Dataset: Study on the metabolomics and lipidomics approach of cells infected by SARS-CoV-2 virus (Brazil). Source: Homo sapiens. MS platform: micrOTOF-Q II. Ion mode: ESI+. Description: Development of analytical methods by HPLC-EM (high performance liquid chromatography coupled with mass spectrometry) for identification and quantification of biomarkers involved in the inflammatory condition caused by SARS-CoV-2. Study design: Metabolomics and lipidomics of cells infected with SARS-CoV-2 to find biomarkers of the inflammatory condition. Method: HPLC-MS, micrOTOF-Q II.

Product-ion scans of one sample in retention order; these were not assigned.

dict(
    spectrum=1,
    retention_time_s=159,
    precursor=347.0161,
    mz_array=[97.0691,98.0726,99.0860,102.0644,109.9546,110.0712,110.9712,111.0899,112.0947,113.0992,114.9112,114.9609,117.9628,120.0782,127.9677,194.0523,258.0234,259.0932,302.0210,303.0337,310.1181,324.1192],
    intensity_array=[19,12,17,6,7,38,6,19,68,8,7,5,9,6,11,5,50,7,100,5,5,8]
)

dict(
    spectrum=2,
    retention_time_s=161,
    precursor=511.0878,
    mz_array=[97.0717,98.0758,103.0463,112.0956,115.9969,120.0780,301.6994,302.0180,302.9080,303.0193,343.8563,343.9978,346.0090,346.1508,347.0194,347.1547,349.1209,350.1411,390.3924,464.3340],
    intensity_array=[10,9,7,32,3,18,2,61,3,13,3,6,100,8,21,3,3,5,6,8]
)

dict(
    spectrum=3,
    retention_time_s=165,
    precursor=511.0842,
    mz_array=[53.9443,99.9442,103.0485,107.0551,112.0962,116.9745,120.0781,121.0762,131.0462,258.0237,273.9875,302.0207,302.1732,317.0512,333.8988,345.1070,346.0024,346.1400,346.9931,428.9604,439.2481,445.7825],
    intensity_array=[7,23,18,27,19,22,31,12,11,53,7,52,7,14,12,13,100,34,24,8,18,16]
)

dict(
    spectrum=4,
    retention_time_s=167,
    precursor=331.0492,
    mz_array=[102.0416,120.0734,121.0984,146.0155,190.9556,206.9607,300.6806,300.7679],
    intensity_array=[39,100,5,18,7,6,13,10]
)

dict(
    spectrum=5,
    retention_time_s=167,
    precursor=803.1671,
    mz_array=[293.0944,293.9089,294.0975,346.0016,444.0162,512.0706,637.6387,638.0889,639.0789,644.0516,682.9099,691.6172],
    intensity_array=[100,8,34,14,12,13,6,16,3,11,6,4]
)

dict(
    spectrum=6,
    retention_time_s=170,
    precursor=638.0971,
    mz_array=[114.0584,132.0622,160.0666,170.9931,293.0966,294.1004,295.1245,348.0180,349.0080],
    intensity_array=[4,14,4,2,100,16,2,3,2]
)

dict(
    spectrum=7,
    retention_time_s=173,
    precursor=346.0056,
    mz_array=[97.0692,98.0715,99.0840,99.9512,102.0500,103.0531,111.0876,112.0978,113.1047,114.9642,115.9830,119.0194,133.9943,258.0234,260.0633,261.0145,301.0147,302.0186,303.0272,304.0332,344.0349,346.0082],
    intensity_array=[19,3,11,3,3,4,26,51,15,3,5,4,3,8,4,6,4,100,20,5,3,5]
)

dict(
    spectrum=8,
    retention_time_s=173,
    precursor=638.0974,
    mz_array=[102.0463,114.0542,132.0625,293.0948,294.1021,295.1082],
    intensity_array=[2,6,14,100,17,5]
)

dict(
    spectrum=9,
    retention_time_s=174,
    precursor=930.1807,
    mz_array=[160.0629,293.0956,293.8683,294.1099,294.2337,294.9070,295.1146,303.0104,346.9912,349.0191,351.6916,453.5558,637.2037,638.0801,639.1096,640.1064,641.0888,687.0104],
    intensity_array=[12,100,6,16,3,8,48,22,26,16,8,9,10,26,69,40,53,23]
)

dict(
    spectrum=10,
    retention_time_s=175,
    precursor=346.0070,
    mz_array=[96.9491,97.0709,97.9759,98.0746,99.0939,101.9590,111.1011,112.0957,113.1020,114.9705,118.9601,127.9726,128.9460,129.9891,131.0029,145.9862,151.9657,187.0170,258.0325,259.0334,302.0201,303.0293],
    intensity_array=[5,8,5,4,5,4,6,88,15,5,5,10,4,4,5,4,4,7,20,6,100,22]
)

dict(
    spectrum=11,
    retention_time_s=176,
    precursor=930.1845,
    mz_array=[103.8597,236.9811,275.7559,291.7245,293.1017,294.1101,295.0839,296.1031,302.9728,423.3237,638.1035,638.7957,639.1616,640.1254,642.1046,646.1409,648.5016,691.5474,832.4221],
    intensity_array=[8,8,21,13,100,25,35,19,4,21,40,10,53,25,15,10,12,13,11]
)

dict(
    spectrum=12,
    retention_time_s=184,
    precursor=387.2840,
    mz_array=[95.0830,97.0624,99.0789,109.0578,123.0700,130.0551,149.1727,197.8518,264.9848,272.2415,293.2669,311.0207,336.0298,345.0179,347.0578,351.0117,385.1577,387.2838],
    intensity_array=[17,32,23,45,6,22,18,4,17,23,6,22,16,6,15,20,13,100]
)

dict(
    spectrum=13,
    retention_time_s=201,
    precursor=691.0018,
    mz_array=[112.0982,115.0685,302.0577,310.0797,344.0005,346.0042,347.0329,349.0065,388.0186,405.0248,440.3601,550.8719,572.0190,586.0119,602.0133,603.0232,604.0290,605.0507,626.0627,645.0064,647.0156,689.0115],
    intensity_array=[10,14,11,8,11,18,9,11,9,9,8,14,9,21,9,26,9,14,9,9,100,11]
)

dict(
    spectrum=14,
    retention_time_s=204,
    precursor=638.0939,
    mz_array=[102.0203,132.0677,160.0575,293.0969,294.0952,347.0248,507.9123],
    intensity_array=[2,11,5,100,15,5,2]
)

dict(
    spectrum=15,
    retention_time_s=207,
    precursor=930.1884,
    mz_array=[96.0093,285.9536,293.1002,294.1031,294.2196,348.0152,349.0410,482.8725,634.7887,634.9908,638.0723,638.7040,639.1027,640.2194,640.9070,641.0838,641.3304,642.2933,642.4424,649.0397,735.9268,844.1224],
    intensity_array=[19,14,79,100,11,32,15,13,16,11,37,20,87,12,11,16,12,34,10,11,48,18]
)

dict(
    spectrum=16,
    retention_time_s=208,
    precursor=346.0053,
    mz_array=[95.0573,97.0749,98.0755,110.9735,111.0897,111.9720,112.0968,112.9864,113.1304,114.1094,116.9818,119.9712,143.9970,145.9866,186.0076,258.0242,299.0641,302.0176,302.1284,303.0197,304.0345,325.0215],
    intensity_array=[9,13,10,10,30,6,83,6,13,7,9,7,6,9,6,25,6,100,12,26,10,7]
)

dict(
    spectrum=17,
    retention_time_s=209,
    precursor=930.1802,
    mz_array=[293.0921,293.7448,294.1006,294.8194,294.9525,295.0889,296.0042,304.0172,349.0216,538.6271,638.1202,639.0967,640.1000,641.1050,642.1291,648.7076,663.0865,689.6889,759.7414],
    intensity_array=[68,10,40,16,13,23,5,24,28,8,19,100,63,47,10,13,14,18,3]
)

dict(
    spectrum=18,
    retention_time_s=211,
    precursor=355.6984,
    mz_array=[93.0394,94.0343,95.0513,110.0698,116.0880,122.0388,130.0918,135.0331,257.8140,275.3285,286.1527,286.8388,288.6957,295.9870,297.2375,333.9458,346.6630,352.2332,353.6928,354.0865,355.6945],
    intensity_array=[15,18,13,100,29,19,21,25,3,11,13,4,3,12,16,6,10,10,4,10,27]
)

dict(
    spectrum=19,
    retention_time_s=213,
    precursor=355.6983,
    mz_array=[95.0574,109.9911,110.0667,111.0901,114.0872,120.0439,122.0651,138.9634,260.0341,286.1237,334.1403,346.6712],
    intensity_array=[7,8,100,10,16,14,11,11,10,10,7,12]
)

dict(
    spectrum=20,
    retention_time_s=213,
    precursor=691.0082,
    mz_array=[99.0840,113.1031,116.8727,250.8725,280.9841,302.0245,303.0114,306.9551,322.9339,346.0267,347.0010,348.9306,456.0053,603.0249,604.0278,606.0420,626.0441,630.9972,645.0113,647.0271,648.0171,689.0772],
    intensity_array=[22,26,20,35,29,25,21,19,32,41,24,20,16,57,47,18,20,22,26,100,20,20]
)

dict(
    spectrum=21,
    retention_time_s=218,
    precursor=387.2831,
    mz_array=[89.9123,97.0544,98.0789,106.0667,109.0757,129.0475,272.2006,275.1851,289.2096,301.7147,312.0377,323.9925,336.0080,355.0374,355.1323,369.2798,387.2820],
    intensity_array=[9,33,25,18,18,19,21,10,16,11,13,4,16,12,13,13,100]
)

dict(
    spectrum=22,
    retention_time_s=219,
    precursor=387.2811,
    mz_array=[86.0170,99.0852,131.0754,145.1105,149.1743,242.9276,271.1992,272.1996,285.7278,288.9931,295.1947,302.0161,356.0509,371.0050,387.2758],
    intensity_array=[5,25,5,9,25,22,34,15,6,4,10,36,3,18,100]
)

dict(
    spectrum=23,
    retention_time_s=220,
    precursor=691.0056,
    mz_array=[80.9934,112.0995,132.0607,173.0255,258.0329,285.0113,293.0925,303.0302,346.0058,347.0260,380.0108,562.0124,576.1302,603.0238,604.0250,605.0380,605.7966,630.0040,647.0148,647.3254,648.0334,649.0031],
    intensity_array=[31,18,17,27,21,19,45,30,67,37,20,18,20,100,27,22,20,18,70,21,54,17]
)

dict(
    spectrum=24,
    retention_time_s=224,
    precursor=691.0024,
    mz_array=[110.0525,113.1008,130.9687,153.0046,252.8475,285.0133,293.1160,303.0145,313.0905,332.9469,345.9955,348.0155,412.0265,485.9709,498.0299,562.0577,579.8354,603.0306,604.0361,605.1978,647.0165,648.0332],
    intensity_array=[9,15,12,12,10,11,10,13,10,10,10,10,10,12,10,12,10,30,15,13,100,18]
)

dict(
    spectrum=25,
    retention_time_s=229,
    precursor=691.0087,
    mz_array=[113.0981,115.0527,115.1107,256.0344,259.0709,286.0110,303.0382,304.0390,346.0028,347.0142,348.0180,472.0872,475.0400,585.0753,589.0225,603.0347,604.0283,605.0015,647.0367,647.3069,648.0245,649.0111],
    intensity_array=[24,27,37,21,31,26,23,17,32,23,25,20,17,23,21,100,55,19,55,23,56,30]
)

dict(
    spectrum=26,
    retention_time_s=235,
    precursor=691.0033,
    mz_array=[98.0844,112.0965,113.1025,125.9536,130.9999,261.0373,277.0465,293.0742,303.0323,308.0445,347.0053,377.9601,466.0193,490.4608,511.9148,522.9858,542.0432,579.9292,586.0240,603.0503,647.0072,648.0444],
    intensity_array=[27,26,55,28,24,24,24,22,22,31,72,24,28,26,22,28,26,31,22,60,100,31]
)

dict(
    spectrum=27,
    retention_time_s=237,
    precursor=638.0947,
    mz_array=[102.0462,132.0625,133.0723,160.0567,292.9665,293.0954,294.1006,347.0168,349.0048,437.2901],
    intensity_array=[4,10,4,2,3,100,15,18,6,2]
)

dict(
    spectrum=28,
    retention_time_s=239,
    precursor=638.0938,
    mz_array=[102.0465,113.1034,132.0604,160.0498,161.0654,293.0977,294.0992,347.0106],
    intensity_array=[3,4,11,3,2,100,14,7]
)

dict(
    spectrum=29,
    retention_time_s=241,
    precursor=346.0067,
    mz_array=[95.0649,97.0699,98.0700,99.1187,109.9707,111.0953,112.0975,112.9827,113.0976,113.9558,115.9803,117.0129,142.9815,156.1069,161.9812,186.0387,258.0181,260.0291,287.9500,302.0204,303.0214,304.0221],
    intensity_array=[7,29,12,6,9,33,97,5,5,8,12,8,6,6,7,7,32,6,7,100,12,11]
)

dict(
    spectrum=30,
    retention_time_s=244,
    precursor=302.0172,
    mz_array=[102.0887,116.9845,117.1493,123.1246,259.9588,276.7878],
    intensity_array=[100,46,18,42,36,10]
)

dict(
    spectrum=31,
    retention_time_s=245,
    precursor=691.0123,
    mz_array=[113.0983,270.9361,332.9832,346.0079,347.0084,371.9829,373.9504,484.0182,516.9968,541.9993,560.0536,587.1799,593.8018,600.8819,603.0311,604.0218,611.9183,636.1425,645.0099,647.0411,648.0042,649.0317],
    intensity_array=[34,29,20,60,52,31,29,22,26,22,28,35,20,21,100,44,31,25,23,48,65,40]
)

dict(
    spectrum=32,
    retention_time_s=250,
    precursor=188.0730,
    mz_array=[84.0822,102.0561,115.0509,117.0593,118.0681,127.0823,134.1071,140.0693,146.0603],
    intensity_array=[54,61,100,98,39,42,18,42,7]
)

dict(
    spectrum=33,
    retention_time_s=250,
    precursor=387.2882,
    mz_array=[91.0504,98.0640,101.0546,109.0731,111.0686,130.0634,181.8152,263.2365,270.9248,271.1937,271.8008,272.2235,279.0652,290.2040,302.0148,310.0320,324.0201,325.0105,336.9999,342.6608,356.4125,387.2918],
    intensity_array=[25,28,9,34,23,18,6,14,6,36,17,19,7,18,25,14,19,8,20,9,19,100]
)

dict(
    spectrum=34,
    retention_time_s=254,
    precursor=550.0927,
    mz_array=[96.9588,147.0577,188.0685,241.1425,285.8987,301.8761,302.0170,303.0020,337.3389,339.9459,341.9948,344.0101,345.0303,346.0019,346.1934,346.3850,347.0157,348.0035,354.3199,373.9561,520.9045,537.7548],
    intensity_array=[10,48,15,8,9,10,74,22,9,26,19,20,20,90,6,12,100,14,8,23,19,13]
)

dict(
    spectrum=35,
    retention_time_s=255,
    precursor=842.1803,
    mz_array=[292.7264,293.0951,294.1098,294.3087,295.1142,296.0895,315.7652,346.9993,404.0561,470.1073,550.1077,572.0977,631.1029,638.2205,638.8334,639.0785,640.1200,647.0951,666.4976,787.2498,790.8911,807.1050],
    intensity_array=[4,100,26,9,16,22,5,42,14,6,36,13,9,24,6,24,11,11,11,8,11,6]
)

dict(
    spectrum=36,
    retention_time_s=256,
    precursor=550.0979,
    mz_array=[68.9535,111.9942,112.0969,146.0557,159.1260,163.0201,258.0276,300.0233,302.0074,302.9877,303.1073,344.1052,344.7220,344.9530,345.7909,346.0105,347.0205,347.3602,349.0560,433.1588,512.5235],
    intensity_array=[3,10,14,67,20,8,20,22,100,5,8,6,12,16,9,75,54,9,16,18,14]
)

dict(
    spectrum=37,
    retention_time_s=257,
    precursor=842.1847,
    mz_array=[132.0639,293.0963,293.6902,294.1150,295.1068,302.0099,305.0220,306.2909,347.0162,353.0417,386.9755,444.9864,552.1022,614.7106,634.0976,638.1063,639.0966,640.1174,641.1878,642.0974,650.6761,678.2283],
    intensity_array=[27,100,10,20,24,16,31,14,18,10,22,19,28,19,17,18,66,14,12,14,7,29]
)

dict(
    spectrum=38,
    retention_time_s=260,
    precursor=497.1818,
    mz_array=[114.0555,132.0608,292.9055,293.0953,293.7292,293.8495,294.1013,362.0115,364.8064,421.8463,455.4634,460.5194],
    intensity_array=[8,14,4,100,2,4,16,4,5,3,3,2]
)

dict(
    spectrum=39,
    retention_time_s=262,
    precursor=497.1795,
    mz_array=[103.0464,104.0561,132.0621,160.0624,293.0942,294.0960,328.9442,374.0348,441.7953,470.1819],
    intensity_array=[6,3,17,4,100,22,5,5,5,4]
)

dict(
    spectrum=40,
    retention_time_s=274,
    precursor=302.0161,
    mz_array=[102.0856,283.2515],
    intensity_array=[100,23]
)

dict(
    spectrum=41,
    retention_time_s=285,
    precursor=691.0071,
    mz_array=[102.9633,112.0989,144.0939,302.0192,303.0177,304.0274,324.9773,344.9921,346.0244,347.0141,363.0643,429.0293,445.0107,574.0938,603.0448,604.0333,630.1317,647.0205,648.0274,649.7769,663.0268,672.0610],
    intensity_array=[26,25,20,31,22,39,19,19,26,47,18,21,25,21,28,19,18,100,41,18,18,19]
)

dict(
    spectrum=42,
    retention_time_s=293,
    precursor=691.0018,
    mz_array=[115.1252,255.0329,256.0207,294.8464,302.0175,303.0177,306.9363,314.0001,335.0290,344.9789,346.9968,356.9570,359.9873,429.0325,588.4804,603.0125,604.0239,644.3744,645.3085,647.0189,647.2140,648.0222],
    intensity_array=[42,28,27,29,100,47,30,42,40,28,48,27,36,30,41,50,45,30,28,87,49,92]
)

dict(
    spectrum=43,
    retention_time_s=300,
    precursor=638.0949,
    mz_array=[102.0531,114.0470,118.0831,132.0625,160.0544,161.0846,293.0943,294.1021,296.1207,346.0095,347.0134,551.6223],
    intensity_array=[3,5,3,16,4,4,100,19,3,5,9,4]
)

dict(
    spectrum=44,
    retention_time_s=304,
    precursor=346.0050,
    mz_array=[91.9453,97.0724,98.0691,98.9716,99.0880,102.0490,111.0942,112.0953,116.9831,119.9641,120.9513,130.9669,132.9377,142.0149,218.9727,258.0223,259.0271,283.1860,285.0010,302.0231,303.0264,346.0019],
    intensity_array=[7,38,8,9,12,8,17,100,6,7,7,6,9,7,6,16,13,8,6,90,25,9]
)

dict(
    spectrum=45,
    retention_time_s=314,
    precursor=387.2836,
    mz_array=[79.0667,95.0774,96.9680,97.0598,105.0673,109.0603,112.1012,117.0662,119.0781,125.0667,145.1107,148.9893,271.1999,273.1683,285.1216,289.0748,295.7827,342.0026,345.8214,370.3596,382.8180,385.4720],
    intensity_array=[25,35,9,89,27,100,30,28,30,17,32,30,50,23,20,4,9,18,4,32,8,13]
)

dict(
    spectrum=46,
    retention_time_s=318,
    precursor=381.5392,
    mz_array=[155.0983,201.9926,221.2503,267.9579,273.7133,277.1185,278.0083,287.1967,301.1326,308.1884,314.1642,345.9962,347.0065,354.1796,357.7068,358.2153,361.1776,363.6950],
    intensity_array=[69,45,10,47,13,48,43,25,64,57,44,100,68,79,75,47,6,74]
)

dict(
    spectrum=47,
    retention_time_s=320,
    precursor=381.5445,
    mz_array=[94.0527,97.0771,98.0636,102.0457,124.0755,240.2205,267.3255,277.8643,289.1679,302.0271,303.0348,306.1208,316.0991,339.9533,347.0306,347.1547,352.9396,357.7060,358.2098,364.7137],
    intensity_array=[18,27,5,19,36,52,27,13,33,34,100,22,27,19,92,33,10,62,54,24]
)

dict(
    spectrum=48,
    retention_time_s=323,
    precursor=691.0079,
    mz_array=[112.0704,113.0681,286.9809,303.0169,321.9376,329.2915,343.1319,345.9747,347.0099,414.1659,470.9839,498.0537,515.7713,603.0297,604.0176,613.9437,616.5011,630.0209,647.0208,647.9945,649.0273,691.0151],
    intensity_array=[10,10,12,11,10,11,12,12,16,10,10,12,12,17,16,13,11,11,100,25,15,23]
)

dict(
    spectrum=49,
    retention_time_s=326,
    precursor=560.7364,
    mz_array=[102.0568,129.0628,269.1124,301.9904,314.1062,315.1171,317.0669,321.1542,324.0045,325.1084,343.1495,345.1729,346.1266,380.6714,396.1997,413.1501,476.9385,484.2422,490.1785,492.3040,494.9652,560.7354],
    intensity_array=[60,52,36,46,43,51,36,51,38,100,57,43,48,60,41,43,48,90,68,36,60,42]
)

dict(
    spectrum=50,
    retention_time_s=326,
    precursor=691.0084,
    mz_array=[112.0928,118.0663,186.0422,187.0300,293.0880,346.0088,347.0108,388.1619,389.0520,399.0131,436.0789,516.0132,517.2523,531.0824,558.5284,572.2327,603.0572,647.0240,648.0182,655.2786,669.1480,682.3887],
    intensity_array=[41,17,18,15,34,15,22,14,17,15,15,16,16,15,18,16,37,100,63,17,15,22]
)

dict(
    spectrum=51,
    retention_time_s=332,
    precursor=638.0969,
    mz_array=[102.0499,114.0469,132.0605,160.0618,250.1351,262.8672,293.0968,293.7867,294.0966,304.1850,316.0785,346.0173,347.0255,354.9152,359.0305,468.8754,486.9199,516.0015,521.9578,538.8970,602.0069,636.3552],
    intensity_array=[3,7,15,5,3,3,100,2,23,3,2,15,10,2,3,2,4,3,2,3,2,3]
)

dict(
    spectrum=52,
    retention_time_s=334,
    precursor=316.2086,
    mz_array=[72.0103,101.0204,102.0869,103.0896,108.1038,110.0825,115.0395,123.1121,126.0527,128.0966,191.9728,316.2083],
    intensity_array=[3,3,100,7,2,2,5,5,2,3,2,93]
)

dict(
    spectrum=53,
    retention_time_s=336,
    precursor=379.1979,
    mz_array=[94.0602,99.0053,103.0467,116.0653,122.0883,124.0877,125.0788,139.9405,160.0923,287.1460,301.0694,326.6754,338.1822,342.1143,359.6973,370.1815,370.8177,373.6718],
    intensity_array=[41,32,34,100,31,45,29,19,40,43,20,46,28,29,79,33,41,36]
)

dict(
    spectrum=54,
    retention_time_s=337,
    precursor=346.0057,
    mz_array=[97.0692,99.0794,100.9482,111.0858,112.0991,113.9590,127.9695,130.9637,132.0051,136.9710,151.0149,171.9888,242.9975,258.0219,263.0089,284.0163,286.9926,295.1412,300.0163,302.0204,303.0278,346.0045],
    intensity_array=[19,5,4,10,44,9,7,5,4,4,4,5,7,33,5,7,5,4,4,100,8,13]
)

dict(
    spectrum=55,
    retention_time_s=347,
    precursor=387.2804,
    mz_array=[97.0579,98.0754,99.0201,105.0709,109.0576,110.0647,112.0931,129.0609,161.0491,254.2325,267.1337,271.2212,289.2100,300.9057,302.0206,322.3098,336.0293,337.0172,348.0144,368.1588,372.0043,387.2821],
    intensity_array=[18,15,15,21,20,22,19,11,16,19,17,21,21,23,19,19,13,18,13,12,17,100]
)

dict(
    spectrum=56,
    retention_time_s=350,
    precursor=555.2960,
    mz_array=[99.0897,110.0678,111.0633,130.0394,132.0696,274.0963,280.1825,282.0021,293.0918,300.1564,312.1325,324.0181,345.9936,348.9965,350.0069,360.9900,391.9571,420.0188,488.2362,505.9374,529.9467,543.7294],
    intensity_array=[34,59,33,39,32,36,32,38,78,32,43,38,80,100,41,33,38,39,41,39,37,36]
)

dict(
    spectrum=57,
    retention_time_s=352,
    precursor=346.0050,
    mz_array=[96.0586,96.9189,97.0745,98.0736,99.0873,111.0997,112.0994,113.1000,113.9565,115.9673,116.9838,133.9925,161.9823,187.0045,258.0388,259.0522,302.0205,303.0212,309.1737,327.1444,327.2476,328.9961],
    intensity_array=[6,5,5,7,19,8,58,10,6,6,6,6,5,5,11,6,100,16,9,7,6,5]
)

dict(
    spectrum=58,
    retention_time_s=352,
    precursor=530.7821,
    mz_array=[104.0430,110.0608,120.0771,126.0465,127.0761,130.0868,157.1143,263.1523,263.9129,302.0262,317.1441,332.1622,380.2488,390.1843,419.2337,433.2466,439.1622,445.2485,468.7928,501.2531,521.7753,530.7787],
    intensity_array=[7,6,10,6,7,6,6,7,7,6,6,7,5,6,8,6,6,8,6,9,9,100]
)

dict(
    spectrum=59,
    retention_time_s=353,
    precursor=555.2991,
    mz_array=[120.0687,126.0119,265.3259,277.0628,288.1458,293.1018,306.0374,323.9862,325.0594,328.9499,346.0220,346.9979,348.0056,349.0172,359.1962,367.9758,396.0507,444.9190,471.9836,476.2252,489.9807,490.9855],
    intensity_array=[43,37,38,29,29,100,29,37,29,46,68,38,33,79,29,29,29,43,29,35,29,34]
)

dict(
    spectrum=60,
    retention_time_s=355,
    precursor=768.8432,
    mz_array=[117.0573,141.0551,302.1058,321.1124,341.0977,348.1541,356.1702,410.1574,411.1846,445.2622,445.3423,446.1469,447.1463,455.2285,460.1581,557.2675,574.2827,645.3266,646.2963,685.9227,758.4265,768.8440],
    intensity_array=[14,16,14,13,25,13,13,18,13,31,22,16,15,15,27,15,36,40,18,14,18,100]
)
